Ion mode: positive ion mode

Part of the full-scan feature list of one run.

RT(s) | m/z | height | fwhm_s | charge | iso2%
498 | 300.870 | 2.0e1 | 15 | - | -
498 | 302.870 | 1.7e1 | 10 | - | -
498 | 159.965 | 1.4e1 | 8 | - | -
499 | 298.863 | 2.1e1 | 12 | - | -
499 | 156.989 | 1.9e1 | 9 | - | -
499 | 293.879 | 1.4e1 | 17 | - | -
499 | 108.913 | 8.1e0 | 7 | - | -
500 | 252.861 | 1.9e1 | 15 | - | -
500 | 184.929 | 1.5e1 | 6 | - | -
500 | 102.951 | 8.5e0 | 8 | - | -
500 | 439.786 | 8.0e0 | 10 | - | -
501 | 267.898 | 1.6e1 | 7 | - | -
501 | 296.880 | 1.5e1 | 5 | - | -
501 | 161.973 | 1.0e1 | 5 | - | -
501 | 102.133 | 9.4e0 | 9 | - | -
501 | 158.158 | 8.1e0 | 8 | - | -
502 | 144.962 | 1.0e1 | 8 | - | -
502 | 101.605 | 6.1e0 | 9 | - | -
503 | 116.973 | 1.5e1 | 11 | - | -
503 | 266.894 | 1.3e1 | 4 | - | -
503 | 165.989 | 1.0e1 | 7 | - | -
503 | 403.753 | 8.1e0 | 14 | - | -
503 | 446.772 | 8.1e0 | 7 | - | -
503 | 102.971 | 5.1e0 | 10 | - | -
503 | 232.447 | 4.1e0 | 10 | - | -
504 | 111.973 | 8.1e0 | 11 | - | -
504 | 117.933 | 8.0e0 | 9 | - | -
504 | 113.519 | 6.1e0 | 7 | - | -
504 | 338.818 | 6.1e0 | 12 | - | -
505 | 126.968 | 1.8e1 | 11 | - | -
505 | 161.977 | 1.3e1 | 8 | - | -
505 | 153.133 | 7.1e0 | 7 | - | -
507 | 243.890 | 2.1e1 | 20 | - | -
507 | 128.958 | 2.1e1 | 8 | - | -
507 | 301.872 | 1.6e1 | 9 | - | -
507 | 405.742 | 8.1e0 | 8 | - | -
507 | 195.993 | 8.1e0 | 8 | - | -
508 | 183.963 | 1.8e1 | 9 | - | -
508 | 100.319 | 1.1e1 | 11 | - | -
508 | 100.468 | 7.6e0 | 7 | - | -
508 | 110.955 | 5.1e0 | 8 | - | -
509 | 158.005 | 2.5e1 | 11 | - | -
509 | 119.963 | 1.6e1 | 8 | - | -
509 | 146.963 | 1.5e1 | 5 | - | -
509 | 261.861 | 1.2e1 | 7 | - | -
509 | 335.830 | 7.1e0 | 6 | - | -
509 | 133.931 | 6.1e0 | 8 | - | -
509 | 223.063 | 6.1e0 | 13 | - | -
510 | 313.909 | 1.9e1 | 23 | - | -
510 | 102.011 | 1.4e1 | 22 | - | -
510 | 441.794 | 9.2e0 | 5 | - | -
510 | 108.904 | 6.1e0 | 10 | - | -
511 | 187.923 | 1.4e1 | 11 | - | -
511 | 211.429 | 1.3e1 | 13 | - | -
511 | 135.971 | 1.1e1 | 17 | - | -
512 | 185.926 | 1.7e1 | 13 | - | -
512 | 181.929 | 1.1e1 | 8 | - | -
512 | 100.280 | 7.1e0 | 7 | - | -
512 | 189.927 | 7.1e0 | 6 | - | -
512 | 221.089 | 4.1e0 | 9 | - | -
513 | 102.130 | 9.1e0 | 11 | - | -
513 | 163.970 | 7.1e0 | 14 | - | -
513 | 100.839 | 6.2e0 | 11 | - | -
514 | 179.070 | 6.1e0 | 7 | - | -
514 | 426.846 | 5.1e0 | 12 | - | -
515 | 102.129 | 9.1e0 | 23 | - | -
515 | 152.975 | 7.1e0 | 16 | - | -
515 | 163.095 | 6.1e0 | 4 | - | -
516 | 153.964 | 2.4e1 | 11 | - | -
516 | 144.986 | 1.9e1 | 9 | - | -
516 | 112.962 | 1.2e1 | 14 | - | -
516 | 118.965 | 9.1e0 | 14 | - | -
516 | 196.002 | 6.1e0 | 10 | - | -
516 | 281.045 | 4.1e0 | 12 | - | -
517 | 130.009 | 1.0e1 | 12 | - | -
517 | 391.297 | 9.1e0 | 11 | - | -
517 | 286.844 | 8.1e0 | 5 | - | -
518 | 296.880 | 1.3e1 | 8 | - | -
518 | 127.971 | 6.1e0 | 9 | - | -
519 | 124.961 | 1.9e1 | 44 | - | -
519 | 114.018 | 1.1e1 | 15 | - | -
519 | 181.922 | 9.1e0 | 7 | - | -
520 | 161.975 | 1.2e1 | 6 | - | -
522 | 299.877 | 1.6e1 | 7 | - | -
522 | 130.968 | 1.0e1 | 26 | - | -
522 | 133.931 | 1.0e1 | 10 | - | -
522 | 105.959 | 9.1e0 | 6 | - | -
523 | 300.873 | 1.7e1 | 17 | - | -
523 | 103.961 | 1.2e1 | 33 | - | -
523 | 179.992 | 8.1e0 | 14 | - | -
524 | 149.986 | 6.1e0 | 7 | - | -
524 | 239.906 | 4.1e0 | 6 | - | -
525 | 272.881 | 1.2e1 | 14 | - | -
525 | 146.962 | 1.1e1 | 10 | - | -
526 | 153.962 | 2.7e1 | 29 | - | -
526 | 135.974 | 1.7e1 | 7 | - | -
526 | 202.428 | 8.1e0 | 5 | - | -
528 | 119.963 | 2.2e1 | 3 | - | -
528 | 102.511 | 2.2e1 | 9 | - | -
528 | 241.880 | 1.0e1 | 11 | - | -
